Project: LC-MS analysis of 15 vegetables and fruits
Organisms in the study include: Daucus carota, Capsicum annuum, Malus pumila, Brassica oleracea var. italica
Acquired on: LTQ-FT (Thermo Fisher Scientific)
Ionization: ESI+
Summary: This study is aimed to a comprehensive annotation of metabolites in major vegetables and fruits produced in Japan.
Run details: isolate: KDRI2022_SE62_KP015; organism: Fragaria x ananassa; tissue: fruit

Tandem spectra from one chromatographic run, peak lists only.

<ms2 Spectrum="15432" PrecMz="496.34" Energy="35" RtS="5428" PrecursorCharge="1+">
<mz_array>184.05 478.46</mz_array>
<intensity_array>0.384 1.000</intensity_array>
</ms2>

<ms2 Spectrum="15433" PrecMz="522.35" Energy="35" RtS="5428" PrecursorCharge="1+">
<mz_array>183.96 504.39</mz_array>
<intensity_array>1.000 0.618</intensity_array>
</ms2>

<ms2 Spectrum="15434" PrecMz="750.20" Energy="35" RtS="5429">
<mz_array>242.85 251.56 277.18 367.11 373.16 412.97 417.64 419.11 443.15 460.70 471.42 478.91 497.27 505.02 509.16 522.30 527.47 534.16 535.36 544.57 545.50 547.77 559.18 577.15 583.73 591.39 686.43 689.51 695.98 696.79 701.24 704.37 714.03 716.78 732.90 741.12</mz_array>
<intensity_array>0.290 0.263 0.353 0.248 1.000 0.863 0.278 0.252 0.533 0.486 0.270 0.302 0.283 0.327 0.444 0.331 0.417 0.268 0.393 0.685 0.348 0.356 0.344 0.353 0.350 0.297 0.273 0.515 0.312 0.983 0.268 0.377 0.545 0.276 0.311 0.478</intensity_array>
</ms2>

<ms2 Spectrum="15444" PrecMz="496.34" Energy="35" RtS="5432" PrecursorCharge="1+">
<mz_array>183.98 478.39</mz_array>
<intensity_array>0.336 1.000</intensity_array>
</ms2>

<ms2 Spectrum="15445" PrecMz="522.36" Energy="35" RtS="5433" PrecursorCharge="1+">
<mz_array>184.00 504.42</mz_array>
<intensity_array>1.000 0.640</intensity_array>
</ms2>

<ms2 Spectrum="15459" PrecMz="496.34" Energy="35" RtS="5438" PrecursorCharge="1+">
<mz_array>183.97 478.38</mz_array>
<intensity_array>0.333 1.000</intensity_array>
</ms2>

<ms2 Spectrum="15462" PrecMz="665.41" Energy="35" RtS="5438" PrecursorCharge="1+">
<mz_array>201.20 203.07 205.00 215.04 257.03 271.14 297.18 307.30 325.53 353.27 364.95 389.31 391.34 407.44 409.37 425.28 427.01 435.39 443.27 451.14 453.28 471.27 475.32 477.19 493.33 548.90 551.42 587.94 591.69 606.14 608.64 629.45 633.38 647.41 648.40 656.94</mz_array>
<intensity_array>0.034 0.089 0.036 0.032 0.035 0.042 0.039 0.054 0.077 0.067 0.044 0.108 0.044 0.435 0.324 0.137 0.041 1.000 0.087 0.049 0.624 0.087 0.062 0.037 0.062 0.033 0.065 0.039 0.030 0.054 0.068 0.093 0.037 0.236 0.050 0.041</intensity_array>
</ms2>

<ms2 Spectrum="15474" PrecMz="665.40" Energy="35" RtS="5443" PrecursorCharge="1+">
<mz_array>201.08 205.21 213.41 219.22 228.92 246.99 267.17 285.26 293.29 297.15 321.06 371.18 379.56 389.41 391.28 403.06 407.34 409.31 417.55 425.31 427.24 435.35 441.43 443.14 449.59 453.29 471.05 552.43 577.36 584.71 591.28 605.34 608.34 629.16 633.29 647.27</mz_array>
<intensity_array>0.102 0.069 0.034 0.032 0.033 0.038 0.028 0.043 0.029 0.030 0.053 0.034 0.040 0.070 0.035 0.054 0.358 0.344 0.032 0.170 0.092 0.963 0.051 0.046 0.032 1.000 0.126 0.031 0.027 0.027 0.029 0.046 0.167 0.043 0.040 0.260</intensity_array>
</ms2>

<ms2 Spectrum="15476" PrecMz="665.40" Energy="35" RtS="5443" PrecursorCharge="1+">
<mz_array>200.25 220.14 223.03 245.29 249.09 277.27 301.92 321.22 353.19 367.51 389.71 390.52 392.41 407.13 408.20 409.37 410.39 426.40 427.42 435.33 436.38 444.14 453.14 454.34 472.15 479.05 492.68 553.27 590.65 591.95 616.70 631.54 632.23 647.52 649.47 657.88</mz_array>
<intensity_array>0.036 0.031 0.031 0.041 0.079 0.034 0.039 0.046 0.079 0.037 0.058 0.033 0.111 0.152 0.336 0.207 0.237 0.167 0.054 0.353 0.722 0.080 0.240 1.000 0.075 0.056 0.034 0.038 0.055 0.070 0.085 0.039 0.057 0.266 0.031 0.065</intensity_array>
</ms2>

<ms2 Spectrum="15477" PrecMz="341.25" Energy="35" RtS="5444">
<mz_array>120.98 134.99 143.00 159.04 169.05 173.01 186.99 223.22 247.32 295.19 299.29 305.29 323.25</mz_array>
<intensity_array>0.024 0.041 0.037 0.025 0.028 0.050 0.033 0.034 0.052 0.043 0.032 0.054 1.000</intensity_array>
</ms2>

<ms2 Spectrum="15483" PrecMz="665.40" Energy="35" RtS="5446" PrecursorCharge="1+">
<mz_array>189.17 201.04 203.21 205.00 207.11 245.23 247.06 259.19 333.37 337.19 353.19 363.22 379.31 389.39 391.26 407.37 409.30 425.26 427.21 435.37 443.11 453.18 453.80 471.24 479.59 518.13 535.31 605.56 607.35 608.46 646.64 647.31 648.13</mz_array>
<intensity_array>0.020 0.073 0.043 0.022 0.029 0.022 0.033 0.030 0.040 0.024 0.043 0.023 0.040 0.118 0.022 0.361 0.323 0.145 0.077 0.973 0.080 1.000 0.024 0.092 0.020 0.023 0.053 0.063 0.032 0.025 0.067 0.155 0.046</intensity_array>
</ms2>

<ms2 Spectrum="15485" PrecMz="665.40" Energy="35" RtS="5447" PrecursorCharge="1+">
<mz_array>190.95 201.43 203.26 215.45 263.23 274.27 338.88 366.81 390.31 392.44 407.34 408.36 409.60 410.36 418.18 425.43 427.51 435.33 436.28 453.34 454.29 471.72 472.39 477.40 502.44 525.66 554.52 581.70 607.60 610.45 630.73 647.44 648.47 649.42 651.46 665.62</mz_array>
<intensity_array>0.053 0.064 0.058 0.079 0.041 0.033 0.038 0.035 0.080 0.046 0.162 0.393 0.182 0.214 0.046 0.090 0.043 0.659 1.000 0.440 0.952 0.129 0.040 0.039 0.049 0.038 0.033 0.051 0.051 0.079 0.116 0.112 0.230 0.070 0.036 0.033</intensity_array>
</ms2>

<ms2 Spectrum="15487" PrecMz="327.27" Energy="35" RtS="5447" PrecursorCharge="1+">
<mz_array>129.09 129.96 142.89 155.99 213.16 214.11 228.21 249.15 250.16 282.20 292.24 300.08 310.15</mz_array>
<intensity_array>0.030 0.024 0.022 0.030 0.024 0.035 0.047 0.024 0.079 0.102 0.053 0.024 1.000</intensity_array>
</ms2>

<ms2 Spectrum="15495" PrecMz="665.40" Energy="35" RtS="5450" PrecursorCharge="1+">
<mz_array>201.16 202.14 208.24 234.21 247.33 257.20 262.31 336.36 363.56 381.16 389.32 390.60 392.43 407.45 408.39 409.38 410.36 413.52 425.24 426.56 428.45 435.42 436.43 444.33 453.21 454.29 471.46 472.41 561.76 577.40 599.24 606.55 609.09 647.65 648.43 649.41</mz_array>
<intensity_array>0.121 0.076 0.057 0.052 0.055 0.062 0.079 0.068 0.067 0.063 0.063 0.173 0.080 0.315 0.287 0.125 0.293 0.051 0.142 0.175 0.086 0.399 1.000 0.063 0.436 0.737 0.086 0.085 0.115 0.050 0.060 0.063 0.070 0.216 0.456 0.072</intensity_array>
</ms2>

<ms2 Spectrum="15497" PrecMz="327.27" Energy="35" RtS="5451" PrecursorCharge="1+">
<mz_array>129.03 129.93 143.97 200.04 213.03 214.05 227.11 228.19 249.19 250.25 282.22 292.24 297.08 310.20</mz_array>
<intensity_array>0.034 0.021 0.022 0.029 0.026 0.045 0.022 0.025 0.026 0.079 0.090 0.082 0.031 1.000</intensity_array>
</ms2>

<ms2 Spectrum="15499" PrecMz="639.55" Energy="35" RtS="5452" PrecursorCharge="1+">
<mz_array>208.43 255.65 271.15 307.14 309.20 339.15 349.11 369.23 371.27 387.25 389.29 406.86 421.48 447.23 470.00 479.42 491.27 495.36 507.45 509.40 519.14 525.43 541.24 552.79 553.46 567.40 579.13 580.25 581.43 603.31 604.50 607.49 611.47 616.44 621.40 622.47</mz_array>
<intensity_array>0.033 0.032 0.078 0.048 0.034 0.048 0.038 0.139 0.070 0.316 0.490 0.306 0.028 0.029 0.039 0.027 0.059 0.035 0.034 0.028 0.031 0.061 0.040 0.035 0.033 0.031 0.102 0.042 0.082 0.038 0.050 0.037 0.224 0.055 1.000 0.056</intensity_array>
</ms2>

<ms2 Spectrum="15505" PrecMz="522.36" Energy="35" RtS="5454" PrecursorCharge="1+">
<mz_array>184.00 504.43</mz_array>
<intensity_array>1.000 0.660</intensity_array>
</ms2>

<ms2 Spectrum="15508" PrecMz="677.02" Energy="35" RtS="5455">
<mz_array>199.31 236.98 251.02 265.17 271.21 287.34 303.49 306.40 321.33 323.23 329.42 347.19 365.20 376.47 427.87 433.00 453.34 459.21 461.17 464.87 489.38 491.35 497.54 505.43 548.04 549.33 568.27 571.13 572.65 582.58 589.45 618.39 631.00 641.74 658.42 659.80</mz_array>
<intensity_array>0.882 0.340 0.605 0.521 0.384 0.793 0.825 0.556 0.375 0.354 0.335 0.610 0.641 0.737 0.458 0.354 0.885 0.339 0.391 0.364 0.912 0.402 0.620 0.517 0.920 0.403 0.385 0.543 0.374 0.344 1.000 0.433 0.365 0.417 0.967 0.671</intensity_array>
</ms2>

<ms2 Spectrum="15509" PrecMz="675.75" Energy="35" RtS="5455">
<mz_array>303.10 304.89 327.66 336.44 361.20 390.77 393.37 395.10 399.41 400.36 441.31 448.12 453.16 460.41 471.30 477.34 497.17 500.30 509.18 515.61 521.19 541.23 573.29 575.63 613.64 617.43 621.82 631.78 632.71 639.08 640.19 641.36 643.48 657.35 658.38 675.72</mz_array>
<intensity_array>0.177 0.128 0.111 0.125 0.179 0.120 0.242 0.154 0.234 0.249 0.154 0.155 0.156 0.196 0.113 0.157 0.172 0.102 0.169 0.149 0.140 0.113 0.119 0.148 0.251 0.622 0.124 0.596 0.111 0.252 0.269 0.319 0.118 1.000 0.295 0.457</intensity_array>
</ms2>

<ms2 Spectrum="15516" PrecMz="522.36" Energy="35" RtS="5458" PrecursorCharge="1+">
<mz_array>183.99 504.38</mz_array>
<intensity_array>1.000 0.616</intensity_array>
</ms2>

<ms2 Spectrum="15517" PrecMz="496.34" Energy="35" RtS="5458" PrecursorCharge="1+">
<mz_array>183.98 478.35</mz_array>
<intensity_array>0.320 1.000</intensity_array>
</ms2>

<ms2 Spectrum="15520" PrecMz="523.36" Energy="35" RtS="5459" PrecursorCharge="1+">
<mz_array>184.00 185.04 504.49 505.49</mz_array>
<intensity_array>1.000 0.188 0.216 0.734</intensity_array>
</ms2>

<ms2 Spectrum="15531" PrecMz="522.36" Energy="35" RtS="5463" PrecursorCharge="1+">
<mz_array>184.00 504.48</mz_array>
<intensity_array>1.000 0.576</intensity_array>
</ms2>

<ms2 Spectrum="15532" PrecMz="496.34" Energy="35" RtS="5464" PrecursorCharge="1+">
<mz_array>184.05 478.47</mz_array>
<intensity_array>0.360 1.000</intensity_array>
</ms2>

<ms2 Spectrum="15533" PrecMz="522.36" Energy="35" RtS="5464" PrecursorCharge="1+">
<mz_array>184.00 185.00 365.21 504.30 505.42</mz_array>
<intensity_array>1.000 0.256 0.022 0.099 0.729</intensity_array>
</ms2>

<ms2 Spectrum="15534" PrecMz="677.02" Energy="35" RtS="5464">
<mz_array>197.11 215.14 251.33 303.46 305.42 330.99 359.29 385.20 395.27 402.02 409.26 429.23 461.27 463.63 474.64 475.50 489.34 515.30 519.32 552.30 565.34 573.64 575.51 577.75 579.18 591.45 603.32 616.84 629.91 630.99 633.26 641.61 648.51 653.40 658.30 659.41</mz_array>
<intensity_array>0.205 0.352 0.223 0.238 0.294 0.435 0.254 0.189 0.252 0.306 0.187 0.186 0.519 0.415 0.234 0.202 0.401 0.202 0.308 0.224 0.383 0.538 0.394 0.518 0.273 0.205 0.252 0.883 0.400 0.303 0.289 0.260 0.268 0.197 1.000 0.846</intensity_array>
</ms2>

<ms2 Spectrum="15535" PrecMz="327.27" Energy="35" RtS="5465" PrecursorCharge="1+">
<mz_array>110.98 128.80 129.96 213.09 214.03 228.13 249.25 250.29 282.22 292.22 297.09 310.18</mz_array>
<intensity_array>0.022 0.033 0.027 0.023 0.035 0.043 0.029 0.050 0.075 0.053 0.031 1.000</intensity_array>
</ms2>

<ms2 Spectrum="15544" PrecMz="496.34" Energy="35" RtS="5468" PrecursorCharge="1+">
<mz_array>184.01 478.40</mz_array>
<intensity_array>0.416 1.000</intensity_array>
</ms2>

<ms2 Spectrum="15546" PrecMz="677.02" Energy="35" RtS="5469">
<mz_array>235.26 285.36 312.80 322.94 335.54 343.28 349.08 375.33 381.11 383.27 407.30 408.40 439.60 442.20 453.81 471.29 483.34 485.52 491.36 511.66 533.39 559.52 568.75 575.72 577.54 578.29 593.42 607.21 616.49 623.29 631.60 633.60 640.68 641.60 658.52 659.40</mz_array>
<intensity_array>0.541 0.225 0.692 0.381 0.267 0.484 0.461 0.390 0.256 0.236 0.251 0.344 0.346 0.353 0.248 0.319 0.651 0.383 0.419 0.343 0.278 0.283 0.478 0.274 0.555 0.279 0.263 0.309 0.227 0.770 0.311 0.450 0.478 0.847 0.976 1.000</intensity_array>
</ms2>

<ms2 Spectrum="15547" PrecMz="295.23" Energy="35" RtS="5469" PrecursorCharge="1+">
<mz_array>237.11 277.20</mz_array>
<intensity_array>0.025 1.000</intensity_array>
</ms2>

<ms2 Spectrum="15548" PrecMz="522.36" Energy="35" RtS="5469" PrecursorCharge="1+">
<mz_array>183.98 185.06 210.87 419.16 435.06 449.46 463.47 465.43 504.37 505.41</mz_array>
<intensity_array>1.000 0.170 0.022 0.022 0.033 0.025 0.024 0.025 0.022 0.714</intensity_array>
</ms2>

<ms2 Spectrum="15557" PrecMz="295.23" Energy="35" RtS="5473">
<mz_array>237.09 277.18</mz_array>
<intensity_array>0.026 1.000</intensity_array>
</ms2>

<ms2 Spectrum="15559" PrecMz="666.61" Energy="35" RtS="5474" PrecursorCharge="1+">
<mz_array>210.12 234.15 267.15 277.23 280.96 286.05 326.17 337.63 354.63 382.10 386.41 392.65 407.08 414.50 439.24 453.20 454.61 461.07 477.08 485.22 528.60 543.53 550.47 554.81 603.37 606.45 613.35 617.15 617.86 620.29 621.30 626.09 631.14 648.29 648.95 649.64</mz_array>
<intensity_array>0.228 0.301 0.317 0.222 0.424 0.311 0.231 0.246 0.331 0.208 0.308 0.231 0.258 0.270 0.379 0.495 0.378 0.205 0.649 0.241 0.414 0.640 0.231 0.314 0.455 0.371 0.318 0.361 0.240 0.918 0.224 0.250 0.338 1.000 0.605 0.520</intensity_array>
</ms2>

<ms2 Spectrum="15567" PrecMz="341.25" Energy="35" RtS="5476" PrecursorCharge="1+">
<mz_array>121.03 135.05 142.98 159.00 169.03 172.91 187.08 247.20 305.28 323.25</mz_array>
<intensity_array>0.039 0.037 0.027 0.022 0.033 0.027 0.027 0.030 0.032 1.000</intensity_array>
</ms2>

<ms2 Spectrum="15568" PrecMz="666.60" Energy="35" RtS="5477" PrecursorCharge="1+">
<mz_array>211.36 277.25 290.97 313.07 324.59 326.04 397.39 409.40 435.29 436.10 444.14 445.10 459.51 476.20 495.17 515.79 520.77 521.67 522.54 533.33 549.95 571.51 578.33 590.13 592.78 599.41 616.34 617.83 620.31 621.41 622.53 630.30 631.24 648.43 649.30 657.23</mz_array>
<intensity_array>0.073 0.207 0.168 0.079 0.191 0.131 0.112 0.117 0.123 0.119 0.138 0.096 0.104 0.219 0.176 0.163 0.226 0.291 0.094 0.326 0.268 0.153 0.091 0.207 0.104 0.092 0.172 0.073 0.190 0.131 0.153 0.469 0.100 1.000 0.239 0.186</intensity_array>
</ms2>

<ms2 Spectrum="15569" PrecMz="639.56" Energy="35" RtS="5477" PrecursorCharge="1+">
<mz_array>187.01 263.06 287.08 295.31 345.25 357.52 369.27 371.25 377.79 387.15 389.36 391.18 405.16 406.58 407.22 412.01 428.86 435.79 446.03 449.19 465.39 495.46 509.43 535.36 551.37 553.65 565.35 575.72 579.74 593.27 602.90 603.55 607.68 611.38 621.42 622.45</mz_array>
<intensity_array>0.060 0.079 0.058 0.065 0.064 0.056 0.323 0.146 0.114 0.119 0.773 0.087 0.062 0.161 0.755 0.104 0.115 0.093 0.079 0.096 0.063 0.061 0.064 0.072 0.107 0.098 0.157 0.057 0.054 0.164 0.066 0.115 0.082 0.186 1.000 0.272</intensity_array>
</ms2>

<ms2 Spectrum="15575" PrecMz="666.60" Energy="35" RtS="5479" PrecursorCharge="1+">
<mz_array>298.07 301.24 349.49 356.99 364.78 369.58 371.66 373.24 386.20 406.25 410.40 415.37 417.37 445.40 446.80 462.61 529.54 540.38 546.54 574.95 595.54 604.64 607.29 613.31 616.59 622.57 625.18 628.69 633.34 634.68 638.02 647.05 647.68 648.32 649.64 654.09</mz_array>
<intensity_array>0.555 0.309 0.431 0.546 0.323 0.443 0.272 0.211 0.403 0.254 0.322 0.288 0.671 0.528 0.281 0.248 0.238 0.315 0.390 0.389 0.417 0.251 0.213 0.358 0.487 0.363 0.372 0.214 0.436 0.277 0.329 0.281 0.311 1.000 0.975 0.405</intensity_array>
</ms2>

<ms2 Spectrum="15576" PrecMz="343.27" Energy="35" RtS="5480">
<mz_array>108.96 122.98 188.93 249.23 255.08 301.24 307.19 325.18</mz_array>
<intensity_array>0.032 0.025 0.023 0.034 0.020 0.051 0.061 1.000</intensity_array>
</ms2>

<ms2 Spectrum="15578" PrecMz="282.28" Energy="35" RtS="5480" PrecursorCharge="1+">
<mz_array>94.98 96.97 106.97 108.94 110.81 113.87 120.88 122.96 124.98 128.05 135.03 137.10 139.11 142.08 149.04 151.00 155.97 163.07 165.04 166.94 170.09 177.12 184.10 191.15 195.19 198.13 212.18 226.21 240.09 246.32 247.24 264.40 265.24</mz_array>
<intensity_array>0.042 0.023 0.021 0.039 0.027 0.029 0.039 0.048 0.022 0.040 0.063 0.038 0.024 0.030 0.090 0.040 0.030 0.122 0.037 0.021 0.035 0.073 0.056 0.035 0.028 0.048 0.053 0.038 0.050 0.060 1.000 0.162 0.995</intensity_array>
</ms2>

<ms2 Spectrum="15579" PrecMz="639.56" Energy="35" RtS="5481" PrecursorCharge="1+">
<mz_array>187.11 204.90 249.21 305.22 317.27 327.25 341.10 353.22 360.64 369.07 371.32 379.53 387.15 388.63 389.37 406.72 407.38 431.44 434.88 467.44 483.30 493.41 502.89 507.28 509.36 551.41 561.71 565.28 579.34 580.25 594.70 603.36 607.39 611.41 612.10 621.46</mz_array>
<intensity_array>0.080 0.086 0.052 0.055 0.051 0.074 0.119 0.073 0.060 0.151 0.193 0.058 0.211 0.086 0.563 0.258 0.088 0.074 0.141 0.057 0.053 0.051 0.054 0.126 0.060 0.093 0.068 0.078 0.142 0.059 0.074 0.095 0.071 0.176 0.137 1.000</intensity_array>
</ms2>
